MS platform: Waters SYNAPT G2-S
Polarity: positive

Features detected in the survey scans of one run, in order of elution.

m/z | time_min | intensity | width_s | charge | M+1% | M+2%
321.130 | 20.50 | 2.4e2 | 10 | - | - | -
632.114 | 20.50 | 2.3e2 | 23 | - | - | -
333.016 | 20.50 | 2.1e2 | 6 | - | - | -
160.900 | 20.50 | 2.0e2 | 17 | - | - | -
157.974 | 20.50 | 1.9e2 | 49 | - | - | -
123.040 | 20.50 | 1.7e2 | 11 | - | - | -
408.357 | 20.52 | 2.1e2 | 21 | - | - | -
681.491 | 20.52 | 1.9e2 | 12 | - | - | -
199.179 | 20.52 | 1.8e2 | 19 | - | - | -
149.023 | 20.52 | 1.7e2 | 14 | - | - | -
357.065 | 20.54 | 3.2e2 | 26 | - | - | -
496.950 | 20.54 | 2.5e2 | 8 | - | - | -
783.148 | 20.54 | 2.2e2 | 18 | - | - | -
439.176 | 20.54 | 2.1e2 | 6 | - | - | -
709.128 | 20.54 | 1.8e2 | 17 | - | - | -
786.230 | 20.56 | 4.1e2 | 16 | - | - | -
198.976 | 20.56 | 2.5e2 | 18 | - | - | -
530.527 | 20.57 | 5.1e2 | 7 | - | - | -
504.102 | 20.57 | 2.5e2 | 26 | - | - | -
155.973 | 20.57 | 1.8e2 | 10 | - | - | -
474.464 | 20.59 | 3.4e2 | 17 | - | - | -
247.031 | 20.59 | 2.5e2 | 9 | - | - | -
259.937 | 20.59 | 2.4e2 | 24 | - | - | -
710.199 | 20.59 | 1.8e2 | 29 | - | - | -
322.988 | 20.61 | 5.1e2 | 26 | - | - | -
436.941 | 20.61 | 4.3e2 | 43 | - | - | -
837.227 | 20.61 | 3.8e2 | 22 | 1 | 65 | -
631.108 | 20.61 | 3.1e2 | 15 | - | - | -
136.939 | 20.61 | 2.6e2 | 9 | - | - | -
365.156 | 20.61 | 2.5e2 | 16 | - | - | -
453.207 | 20.61 | 2.0e2 | 16 | - | - | -
522.593 | 20.62 | 4.5e2 | 16 | - | - | -
542.564 | 20.62 | 3.4e2 | 10 | - | - | -
633.105 | 20.62 | 1.9e2 | 24 | - | - | -
360.955 | 20.64 | 4.0e2 | 29 | - | - | -
689.197 | 20.64 | 3.6e2 | 9 | - | - | -
502.493 | 20.64 | 3.2e2 | 69 | - | - | -
394.440 | 20.64 | 2.7e2 | 15 | - | - | -
452.915 | 20.64 | 2.2e2 | 13 | - | - | -
401.214 | 20.66 | 5.0e2 | 16 | - | - | -
803.237 | 20.66 | 3.8e2 | 26 | - | - | -
209.171 | 20.66 | 3.6e2 | 11 | - | - | -
519.135 | 20.66 | 2.8e2 | 26 | - | - | -
258.997 | 20.66 | 1.9e2 | 6 | - | - | -
360.389 | 20.66 | 1.9e2 | 19 | - | - | -
242.284 | 20.68 | 2.8e2 | 11 | - | - | -
475.467 | 20.68 | 2.2e2 | 11 | - | - | -
214.252 | 20.68 | 1.8e2 | 20 | - | - | -
333.041 | 20.68 | 1.7e2 | 10 | - | - | -
787.230 | 20.69 | 4.0e2 | 25 | - | - | -
632.108 | 20.69 | 2.2e2 | 11 | - | - | -
708.124 | 20.72 | 5.1e2 | 14 | - | - | -
323.990 | 20.72 | 2.9e2 | 11 | - | - | -
429.238 | 20.72 | 2.5e2 | 17 | - | - | -
332.353 | 20.72 | 2.4e2 | 25 | - | - | -
100.971 | 20.72 | 2.3e2 | 16 | - | - | -
786.223 | 20.72 | 2.1e2 | 8 | - | - | -
159.018 | 20.72 | 1.9e2 | 27 | - | - | -
577.365 | 20.72 | 1.9e2 | 12 | - | - | -
373.184 | 20.74 | 2.7e2 | 17 | - | - | -
637.300 | 20.74 | 2.4e2 | 9 | - | - | -
327.381 | 20.76 | 3.3e2 | 10 | - | - | -
376.358 | 20.76 | 2.8e2 | 14 | - | - | -
615.447 | 20.76 | 2.2e2 | 21 | - | - | -
374.379 | 20.76 | 2.1e2 | 11 | - | - | -
146.165 | 20.76 | 1.7e2 | 12 | - | - | -
781.129 | 20.77 | 2.5e2 | 10 | - | - | -
257.960 | 20.77 | 2.1e2 | 10 | - | - | -
783.151 | 20.77 | 2.0e2 | 14 | - | - | -
332.306 | 20.77 | 2.0e2 | 22 | - | - | -
496.950 | 20.77 | 1.8e2 | 20 | - | - | -
460.475 | 20.79 | 4.8e2 | 23 | - | - | -
802.232 | 20.79 | 4.5e2 | 13 | - | - | -
169.133 | 20.79 | 3.9e2 | 24 | - | - | -
143.040 | 20.79 | 2.7e2 | 20 | - | - | -
326.964 | 20.79 | 2.5e2 | 6 | - | - | -
523.596 | 20.79 | 2.2e2 | 32 | - | - | -
195.183 | 20.79 | 1.8e2 | 8 | - | - | -
139.123 | 20.81 | 1.9e2 | 18 | - | - | -
409.181 | 20.82 | 2.8e2 | 7 | - | - | -
181.171 | 20.82 | 2.0e2 | 20 | - | - | -
230.139 | 20.84 | 2.4e2 | 75 | - | - | -
321.129 | 20.84 | 2.0e2 | 25 | - | - | -
531.529 | 20.84 | 2.0e2 | 37 | - | - | -
332.921 | 20.84 | 1.9e2 | 8 | - | - | -
539.165 | 20.84 | 1.8e2 | 25 | - | - | -
258.960 | 20.84 | 1.7e2 | 14 | - | - | -
472.449 | 20.86 | 3.9e2 | 20 | - | - | -
266.998 | 20.86 | 2.8e2 | 29 | - | - | -
618.343 | 20.86 | 2.3e2 | 10 | - | - | -
709.117 | 20.86 | 1.7e2 | 16 | - | - | -
522.594 | 20.88 | 3.5e2 | 7 | - | - | -
209.153 | 20.88 | 3.2e2 | 23 | - | - | -
408.361 | 20.88 | 2.7e2 | 48 | - | - | -
260.956 | 20.89 | 3.7e2 | 8 | - | - | -
786.232 | 20.89 | 3.3e2 | 16 | - | - | -
726.224 | 20.89 | 3.3e2 | 23 | - | - | -
430.437 | 20.89 | 2.2e2 | 23 | - | - | -
389.395 | 20.91 | 5.1e2 | 62 | - | - | -
631.110 | 20.91 | 4.1e2 | 7 | - | - | -
